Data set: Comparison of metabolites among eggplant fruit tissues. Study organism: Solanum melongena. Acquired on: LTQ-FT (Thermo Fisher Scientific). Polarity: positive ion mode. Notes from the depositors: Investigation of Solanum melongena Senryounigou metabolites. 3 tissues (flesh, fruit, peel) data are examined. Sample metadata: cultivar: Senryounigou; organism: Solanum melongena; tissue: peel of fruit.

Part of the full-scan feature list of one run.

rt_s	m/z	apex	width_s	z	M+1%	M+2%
20	235.180	1.2e4	66	-	-	-
75	235.181	8.3e3	11	-	-	-
118	235.181	5.6e3	13	-	-	-
137	380.032	4.8e3	107	-	-	-
157	235.180	6.1e3	35	-	-	-
194	235.181	5.6e3	31	1	15	-
213	235.180	5.4e3	13	-	-	-
226	235.180	5.3e3	25	-	-	-
244	380.032	4.5e3	82	-	-	-
267	235.180	5.9e3	58	-	-	-
283	562.837	5.0e3	13	-	-	-
288	265.015	8.9e3	7	-	-	-
290	562.337	1.0e4	14	2	68	-
290	192.061	6.8e3	13	-	-	-
292	265.016	1.5e4	17	1	23	30
292	197.041	8.7e3	19	-	-	-
292	266.017	6.7e3	17	-	-	-
292	265.011	4.4e3	19	-	-	-
294	192.062	7.6e3	19	-	-	-
296	197.041	6.4e3	12	-	-	-
298	423.955	4.4e3	17	-	-	-
307	223.167	4.4e3	11	-	-	-
313	1101.702	5.1e3	19	1	75	27
316	810.918	7.1e3	17	-	-	-
327	1139.654	3.6e4	33	1	65	26
327	1139.697	5.2e3	33	1	70	27
327	1139.615	5.2e3	35	1	73	-
329	1046.502	4.4e3	11	-	-	-
332	794.616	1.2e4	16	1	44	89
332	878.578	8.3e3	16	-	-	-
332	753.636	7.1e3	11	1	71	31
334	710.655	2.9e4	16	1	20	39
334	880.575	7.1e3	13	-	-	-
334	206.885	7.0e3	14	-	-	-
334	1048.499	5.5e3	11	-	-	-
334	710.672	4.5e3	23	-	-	-
336	458.770	2.4e4	18	-	-	-
336	374.809	2.0e4	18	-	-	-
336	628.692	1.4e4	18	1	12	28
336	626.693	1.2e4	16	1	19	17
336	542.731	1.2e4	16	-	-	-
336	544.730	1.2e4	18	-	-	-
336	460.768	1.1e4	18	-	-	-
336	962.539	9.5e3	16	-	-	-
336	964.538	8.3e3	13	-	-	-
336	376.807	6.3e3	16	-	-	-
336	669.673	4.7e3	11	-	-	-
338	290.847	1.8e4	20	-	-	-
338	206.886	9.2e3	13	-	-	-
338	292.845	5.7e3	18	-	-	-
351	147.076	8.5e3	7	-	-	-
351	399.145	7.2e3	9	-	-	-
353	489.193	1.2e4	9	-	-	-
355	293.146	5.7e4	9	-	-	-
355	293.149	1.1e4	9	-	-	-
355	147.076	7.5e3	9	-	-	-
365	258.110	1.9e4	11	-	-	-
365	258.113	4.4e3	11	-	-	-
367	455.117	5.5e3	7	-	-	-
369	417.160	7.9e3	8	-	-	-
369	490.176	6.5e3	9	-	-	-
371	162.555	6.3e3	8	-	-	-
373	325.113	1.8e5	8	1	19	3
373	325.106	3.0e4	8	1	12	-
373	649.218	2.3e4	8	1	25	-
373	487.166	8.1e3	8	-	-	-
373	162.555	7.5e3	9	-	-	-
373	326.120	6.2e3	8	-	-	-
373	342.139	4.7e3	8	-	-	-
382	1139.654	8.9e3	23	1	66	-
384	293.063	8.1e3	7	-	-	-
387	381.079	3.8e4	19	1	13	-
389	702.267	2.0e4	12	1	31	6
389	360.150	1.8e4	17	1	14	-
389	723.196	1.7e4	14	1	23	6
389	381.085	5.9e3	19	-	-	-
389	1044.383	4.8e3	12	-	-	-
391	1065.311	5.4e3	12	-	-	-
391	381.089	4.3e3	19	-	-	-
394	264.071	8.5e3	15	-	-	-
401	385.135	6.3e3	10	-	-	-
404	624.199	7.3e3	11	-	-	-
409	571.235	5.9e3	8	-	-	-
415	621.189	3.7e4	7	-	-	-
415	638.216	1.8e4	10	-	-	-
415	607.208	1.1e4	7	-	-	-
415	624.235	8.4e3	10	-	-	-
415	1494.535	5.0e3	18	-	-	-
417	659.145	1.4e4	10	1	38	-
417	664.117	8.7e3	10	-	-	-
430	235.180	5.2e3	11	-	-	-
438	230.990	4.4e3	11	-	-	-
441	235.180	5.5e3	58	1	18	-
441	380.032	4.8e3	356	-	-	-
455	1139.655	1.1e4	111	1	70	30
455	1118.726	7.7e3	451	-	-	-
455	235.181	5.7e3	11	-	-	-
461	810.416	1.4e4	617	1	41	-
490	235.181	4.6e3	12	-	-	-
505	235.181	4.4e3	36	-	-	-
628	235.180	5.1e3	125	-	-	-
722	445.220	4.7e3	11	-	-	-
722	1238.786	4.7e3	14	1	75	33
734	284.099	1.3e4	11	-	-	-
742	235.181	5.1e3	12	1	17	-
748	235.180	5.1e3	38	-	-	-
772	286.092	5.4e3	12	-	-	-
792	235.181	5.3e3	12	-	-	-
806	235.180	6.4e3	22	-	-	-
809	253.155	1.0e4	11	1	29	-
825	251.139	1.0e4	13	-	-	-
836	235.181	5.5e3	11	-	-	-
852	235.180	6.8e3	28	-	-	-
863	220.118	5.5e3	11	-	-	-
866	235.181	6.9e3	34	-	-	-
869	645.314	5.7e3	23	1	48	-
869	380.032	5.5e3	148	-	-	-
871	503.287	4.5e3	12	-	-	-
880	251.138	8.1e4	9	1	14	-
880	251.130	1.2e4	11	-	-	-
883	251.139	1.1e5	7	1	3	-
883	501.271	2.6e4	9	1	37	-
883	251.135	2.3e4	11	1	9	-
883	251.131	1.7e4	9	1	6	-
883	251.134	1.6e4	11	1	13	-
883	252.142	1.0e4	11	-	-	-
883	1139.654	9.7e3	36	1	64	28
883	125.569	6.1e3	9	-	-	-
883	501.254	4.4e3	13	1	31	-
885	251.142	1.6e4	11	1	14	-
885	251.144	8.5e3	11	1	25	-
892	235.181	7.2e3	28	-	-	-
907	235.144	8.5e4	10	1	8	-
907	469.281	4.0e4	10	1	30	-
907	235.141	1.5e4	7	1	9	-
907	235.146	1.4e4	10	-	-	-
907	236.147	8.7e3	10	-	-	-
907	469.289	7.1e3	10	-	-	-
907	469.266	5.0e3	10	-	-	-
907	117.571	4.3e3	7	-	-	-
926	1118.725	7.0e3	50	1	65	-
937	660.171	9.7e3	11	1	25	-
937	235.180	8.2e3	59	1	16	-
942	298.097	7.7e3	8	-	-	-
945	660.226	6.8e3	7	-	-	-
947	265.155	1.6e4	13	-	-	-
947	355.102	7.8e3	15	1	22	-
947	609.266	6.2e3	10	-	-	-
947	345.118	4.3e3	10	-	-	-
949	448.194	2.0e4	10	-	-	-
957	478.227	7.8e3	19	2	51	-
957	117.571	4.5e3	9	-	-	-
959	235.144	1.7e5	11	1	13	-
959	469.281	5.4e4	11	1	29	-
959	235.146	3.1e4	11	-	-	-
959	235.141	3.0e4	11	1	20	-
959	117.571	9.7e3	9	-	-	-
959	469.318	7.2e3	14	-	-	-
959	469.266	7.1e3	9	-	-	-
961	235.140	2.7e4	11	1	22	-
961	235.136	1.6e4	11	1	19	-
961	236.147	1.5e4	11	-	-	-
961	117.572	5.0e3	9	-	-	-
961	235.135	4.3e3	11	-	-	-
976	1185.380	1.7e4	10	1	71	26
976	472.245	1.6e4	16	1	14	-
976	205.097	1.2e4	10	-	-	-
976	637.712	5.6e3	10	-	-	-
987	527.287	1.0e4	11	-	-	-
987	235.180	9.0e3	33	-	-	-
989	646.717	7.6e3	12	2	69	-
994	502.255	1.7e4	19	1	40	-
994	603.219	5.5e3	20	-	-	-
996	265.154	1.6e5	9	1	2	-
996	265.150	2.4e4	9	1	9	-
996	265.157	2.0e4	9	1	12	-
996	266.158	1.1e4	9	-	-	-
996	1187.394	6.1e3	11	1	44	-
1003	472.245	6.2e3	9	-	-	-
1006	1185.380	9.7e3	22	1	47	-
1008	840.318	1.4e4	35	1	52	11
1008	653.725	8.8e3	10	2	63	-
1008	584.188	4.3e3	17	2	59	-
1011	822.309	8.3e3	39	1	40	-
1019	610.284	5.1e3	90	-	-	-
1023	747.279	5.7e3	12	-	-	-
1025	237.134	7.9e3	8	-	-	-
1025	237.136	5.0e3	8	-	-	-
1025	158.084	4.5e3	10	-	-	-
1027	474.260	7.3e5	10	1	17	3
1027	237.128	3.6e4	10	-	-	-
1027	237.126	2.7e4	10	-	-	-
1027	237.130	1.8e4	8	-	-	-
1027	475.248	1.5e4	10	-	-	-
1027	237.123	6.9e3	10	-	-	-
1027	237.121	6.2e3	10	-	-	-
1027	237.138	4.8e3	12	-	-	-
1029	829.196	2.0e4	11	-	-	-
1029	829.597	1.1e4	16	-	-	-
1029	235.180	9.2e3	40	-	-	-
